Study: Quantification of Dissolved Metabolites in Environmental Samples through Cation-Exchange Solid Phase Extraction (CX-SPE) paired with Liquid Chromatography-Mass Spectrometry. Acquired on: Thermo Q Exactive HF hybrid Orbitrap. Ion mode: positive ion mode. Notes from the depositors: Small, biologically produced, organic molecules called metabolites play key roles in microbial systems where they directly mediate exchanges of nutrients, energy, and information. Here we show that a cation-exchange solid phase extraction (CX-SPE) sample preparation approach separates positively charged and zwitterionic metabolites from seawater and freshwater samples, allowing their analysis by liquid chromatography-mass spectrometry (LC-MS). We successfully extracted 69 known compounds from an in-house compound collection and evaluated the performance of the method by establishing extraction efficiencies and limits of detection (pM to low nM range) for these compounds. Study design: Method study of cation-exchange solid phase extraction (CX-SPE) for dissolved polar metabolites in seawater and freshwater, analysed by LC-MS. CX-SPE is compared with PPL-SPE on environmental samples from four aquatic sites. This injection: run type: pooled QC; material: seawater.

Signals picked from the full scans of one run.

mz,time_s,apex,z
193.002,1033,8.2e4,-
180.982,1033,3.2e4,-
166.966,1033,1.8e4,-
178.987,1034,7.2e4,-
216.980,1034,1.9e4,-
270.909,1034,1.8e4,-
137.071,1036,1.6e4,-
165.991,1037,2.4e4,-
208.935,1039,5.6e4,-
276.962,1040,2.4e4,-
118.069,1047,2.1e4,-
422.869,1048,3.7e4,-
396.917,1054,2.9e4,-
418.894,1054,1.6e4,-
400.888,1060,6.4e4,-
156.991,1061,9.5e4,-
397.399,1062,1.6e4,-
130.098,1069,1.7e4,-
117.960,1069,1.6e4,-
112.062,1071,3.2e4,-
399.892,1072,1.9e4,-
269.126,1074,1.7e4,-
344.893,1082,3.0e4,-
285.229,1082,1.9e4,-
105.045,1088,4.4e4,-
221.017,1088,3.3e4,-
401.004,1095,2.2e4,-
118.069,1104,2.0e4,-
212.982,1109,1.7e4,-
164.128,1117,1.8e4,-
256.059,1123,3.5e4,-
105.045,1129,3.7e4,-
147.113,1139,3.4e4,-
143.155,1139,1.9e4,-
84.081,1144,1.8e4,-
156.991,1145,7.8e4,-
115.965,1145,5.2e4,-
108.045,1145,1.7e4,-
97.051,1150,1.7e4,-
103.956,1151,1.6e4,-
296.053,1153,3.7e4,-
721.507,1153,1.9e4,-
236.999,1154,1.8e4,-
218.937,1155,2.6e4,-
198.001,1157,5.7e4,-
118.069,1165,1.9e4,-
278.904,1168,3.3e4,-
262.872,1168,1.8e4,-
140.959,1169,3.2e4,-
102.014,1170,2.9e4,-
197.017,1174,4.1e4,-
78.956,1183,4.1e4,-
82.946,1187,2.0e4,-
119.040,1198,6.3e4,-
188.129,1201,1.7e4,-
252.026,1210,2.8e4,-
424.865,1210,2.2e4,-
130.958,1212,2.6e4,-
286.859,1216,2.0e4,-
161.050,1218,8.8e4,-
166.975,1221,4.2e4,-
240.919,1223,2.2e4,-
87.092,1224,1.2e5,-
220.926,1224,1.7e4,-
296.927,1225,2.5e4,-
418.894,1225,2.2e4,-
351.938,1225,2.0e4,-
194.998,1225,1.9e4,-
378.902,1233,1.7e4,-
97.051,1236,1.7e4,-
108.045,1238,1.6e4,-
452.881,1239,2.8e4,-
402.016,1239,2.1e4,-
142.948,1241,3.2e4,-
167.155,1241,2.3e4,-
206.047,1241,1.7e4,-
375.938,1244,2.8e4,-
179.061,1247,1.7e4,-
212.075,1248,3.4e4,-
346.845,1248,2.0e4,-
146.080,1249,1.6e4,-
376.849,1250,3.3e4,-
184.181,1250,1.8e4,-
209.013,1250,1.7e4,-
120.024,1251,6.1e4,-
486.866,1251,1.6e4,-
164.930,1257,4.7e4,-
123.041,1257,2.5e4,-
141.139,1261,1.6e4,-
227.176,1262,2.4e4,-
526.884,1265,1.8e4,-
186.953,1266,2.8e4,-
180.982,1266,2.0e4,-
300.885,1267,2.8e4,-
186.912,1270,4.6e4,-
146.926,1270,2.0e4,-
208.939,1270,2.0e4,-
218.949,1270,1.7e4,-
310.878,1271,7.9e4,-
129.957,1271,3.4e4,-
